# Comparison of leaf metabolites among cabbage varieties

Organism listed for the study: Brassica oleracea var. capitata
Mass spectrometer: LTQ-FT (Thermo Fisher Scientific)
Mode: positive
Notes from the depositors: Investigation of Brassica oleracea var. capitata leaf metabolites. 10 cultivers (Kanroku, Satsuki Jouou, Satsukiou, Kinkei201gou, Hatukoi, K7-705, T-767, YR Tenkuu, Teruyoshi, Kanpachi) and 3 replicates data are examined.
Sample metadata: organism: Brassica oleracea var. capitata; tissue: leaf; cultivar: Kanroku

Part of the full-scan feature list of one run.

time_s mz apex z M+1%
406 263.012 1.5e4 - -
406 242.083 1.4e4 - -
406 382.029 1.4e4 - -
406 469.353 1.2e4 - -
408 377.041 4.9e4 - -
408 810.399 3.0e4 - -
408 266.232 2.7e4 - -
410 147.076 2.5e4 - -
410 249.206 2.4e4 - -
413 223.467 4.8e4 - -
413 223.470 4.0e4 - -
413 223.464 2.4e4 - -
416 378.044 1.7e4 - -
420 379.038 3.8e4 - -
420 380.021 1.2e4 - -
423 235.182 2.6e4 - -
427 236.184 3.6e4 - -
427 147.076 2.4e4 - -
430 612.208 2.2e4 - -
430 811.401 2.1e4 - -
430 1123.677 2.1e4 - -
430 381.035 1.6e4 - -
430 381.079 1.6e4 - -
433 379.038 4.7e4 - -
433 294.263 1.6e4 - -
433 377.032 1.1e4 - -
435 1139.650 2.9e4 1 74
435 324.207 1.3e4 - -
437 249.206 2.7e4 - -
437 376.046 1.1e4 - -
439 224.185 9.9e3 - -
440 360.150 4.0e4 - -
440 147.076 1.8e4 - -
440 1141.657 1.1e4 - -
440 1147.756 9.7e3 - -
443 810.398 3.9e4 - -
443 810.937 1.2e4 - -
443 223.472 1.1e4 - -
443 325.113 8.2e3 - -
445 473.071 1.6e4 - -
445 469.353 1.3e4 - -
445 610.295 8.4e3 - -
445 360.142 6.8e3 - -
447 540.946 2.1e4 - -
449 235.176 3.3e4 - -
449 811.401 1.7e4 - -
449 818.412 1.2e4 - -
449 379.029 1.0e4 - -
449 1101.735 7.6e3 - -
451 159.113 2.2e4 - -
452 249.206 2.6e4 - -
452 150.058 1.6e4 - -
452 610.273 1.5e4 - -
452 1118.683 9.4e3 - -
454 235.179 4.9e4 - -
454 381.035 1.8e4 - -
454 198.185 1.2e4 - -
457 195.087 1.1e4 - -
457 309.997 8.3e3 - -
460 266.232 4.2e4 - -
460 379.038 4.1e4 1 22
460 236.184 3.3e4 - -
460 376.042 2.7e4 - -
460 625.275 1.4e4 - -
462 210.061 4.5e4 - -
464 437.972 2.2e4 - -
464 409.008 6.3e3 - -
466 230.990 2.7e4 - -
466 609.302 1.7e4 1 26
466 382.029 1.4e4 - -
467 379.038 4.2e4 - -
467 427.017 1.3e4 - -
467 1119.647 8.0e3 - -
470 381.035 1.7e4 - -
470 1146.752 6.5e3 - -
472 437.972 2.7e4 - -
472 236.184 2.7e4 - -
472 438.980 2.2e4 - -
472 147.076 8.0e3 - -
473 409.019 4.1e4 - -
473 402.087 1.9e4 - -
473 308.091 1.2e4 - -
473 207.158 7.2e3 - -
475 811.401 1.4e4 2 68
475 224.185 1.2e4 - -
477 360.150 2.4e4 - -
477 907.432 7.2e3 - -
478 223.472 9.4e3 - -
478 589.082 8.2e3 - -
483 437.972 2.4e4 - -
483 249.206 2.2e4 - -
483 402.087 1.6e4 - -
483 906.929 1.5e4 - -
483 210.058 1.2e4 - -
485 195.088 7.4e3 - -
486 223.468 7.4e3 - -
488 266.232 3.4e4 - -
488 230.990 1.3e4 - -
490 159.112 2.1e4 - -
490 308.091 1.4e4 - -
